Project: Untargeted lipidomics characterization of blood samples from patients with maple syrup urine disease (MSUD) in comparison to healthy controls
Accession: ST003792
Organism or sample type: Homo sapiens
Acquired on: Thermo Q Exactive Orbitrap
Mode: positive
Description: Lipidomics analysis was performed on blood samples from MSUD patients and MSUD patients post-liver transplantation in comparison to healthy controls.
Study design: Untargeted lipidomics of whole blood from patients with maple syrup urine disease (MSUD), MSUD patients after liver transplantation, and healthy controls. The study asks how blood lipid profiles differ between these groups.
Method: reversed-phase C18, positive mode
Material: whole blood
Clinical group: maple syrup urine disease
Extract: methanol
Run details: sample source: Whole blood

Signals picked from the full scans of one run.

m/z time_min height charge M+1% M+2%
308.091 0.20 4.0e7 - - -
331.045 0.20 2.4e7 - - -
315.067 0.20 2.3e7 - - -
613.159 0.20 1.3e7 - - -
349.054 0.20 1.0e7 - - -
350.015 0.20 8.0e6 - - -
348.070 0.20 5.4e6 - - -
162.113 0.21 3.6e7 - - -
144.102 0.21 2.1e7 - - -
132.077 0.21 1.8e7 - - -
346.047 0.21 1.2e7 1 10 -
204.123 0.21 6.5e6 - - -
353.024 0.21 5.5e6 - - -
387.010 0.21 4.3e6 - - -
369.001 0.21 3.3e6 - - -
218.139 0.21 3.3e6 - - -
371.037 0.21 3.0e6 - - -
147.077 0.21 2.6e6 - - -
126.022 0.21 9.2e5 - - -
182.081 0.21 8.8e5 - - -
156.077 0.21 7.7e5 - - -
387.971 0.21 7.4e5 - - -
263.132 0.21 4.4e5 - - -
241.155 0.23 1.8e7 - - -
160.133 0.23 6.6e6 - - -
175.002 0.23 6.1e6 - - -
146.118 0.23 5.8e6 - - -
132.102 0.23 4.7e6 1 7 -
170.033 0.23 4.6e6 - - -
219.027 0.23 2.0e6 - - -
201.934 0.23 1.7e6 - - -
222.988 0.23 1.5e6 - - -
421.959 0.23 1.5e6 - - -
207.014 0.23 1.0e6 - - -
166.085 0.23 8.0e5 - - -
246.917 0.23 5.7e5 - - -
428.936 0.23 5.5e5 - - -
261.928 0.23 5.5e5 - - -
231.939 0.23 3.7e5 - - -
223.972 0.23 2.9e5 - - -
182.058 0.25 7.2e6 - - -
156.042 0.25 5.4e6 - - -
196.878 0.25 2.3e6 - - -
212.958 0.25 2.0e6 - - -
200.068 0.25 2.0e6 - - -
247.202 0.25 1.9e6 - - -
192.040 0.25 1.3e6 - - -
276.902 0.25 1.2e6 - - -
268.831 0.25 1.2e6 - - -
279.111 0.25 1.0e6 - - -
270.829 0.25 9.9e5 - - -
174.896 0.25 9.0e5 - - -
207.989 0.25 8.7e5 - - -
152.022 0.25 7.4e5 - - -
206.982 0.25 7.1e5 - - -
150.977 0.25 5.9e5 - - -
286.803 0.25 5.6e5 - - -
284.805 0.25 5.4e5 - - -
192.015 0.25 5.4e5 - - -
278.899 0.25 5.3e5 - - -
180.904 0.25 4.8e5 - - -
164.935 0.25 4.2e5 - - -
168.949 0.25 3.7e5 - - -
208.973 0.25 3.3e5 - - -
198.876 0.25 3.3e5 - - -
257.993 0.25 3.0e5 - - -
158.922 0.25 3.0e5 - - -
247.912 0.25 2.8e5 - - -
416.916 0.25 2.5e5 - - -
277.105 0.25 2.3e5 - - -
292.875 0.27 4.4e6 - - -
212.852 0.27 3.9e6 - - -
308.849 0.27 3.2e6 1 5 58
208.014 0.27 2.8e6 - - -
166.951 0.27 2.3e6 - - -
294.873 0.27 2.2e6 - - -
472.856 0.27 1.1e6 - - -
214.850 0.27 8.9e5 - - -
387.993 0.27 8.0e5 - - -
193.998 0.27 7.8e5 - - -
241.998 0.27 7.4e5 - - -
390.852 0.27 7.3e5 - - -
346.931 0.27 6.9e5 - - -
572.830 0.27 6.7e5 - - -
403.967 0.27 6.1e5 - - -
474.853 0.27 6.1e5 - - -
362.904 0.27 5.5e5 - - -
195.088 0.27 5.3e5 - - -
554.859 0.27 5.2e5 - - -
210.873 0.27 5.2e5 - - -
256.982 0.27 5.0e5 - - -
332.915 0.27 4.8e5 - - -
165.967 0.27 4.7e5 - - -
305.990 0.27 4.7e5 - - -
296.871 0.27 4.5e5 - - -
392.850 0.27 4.2e5 - - -
564.760 0.27 3.9e5 - - -
562.763 0.27 3.5e5 - - -
485.970 0.27 3.3e5 - - -
186.995 0.27 3.1e5 - - -
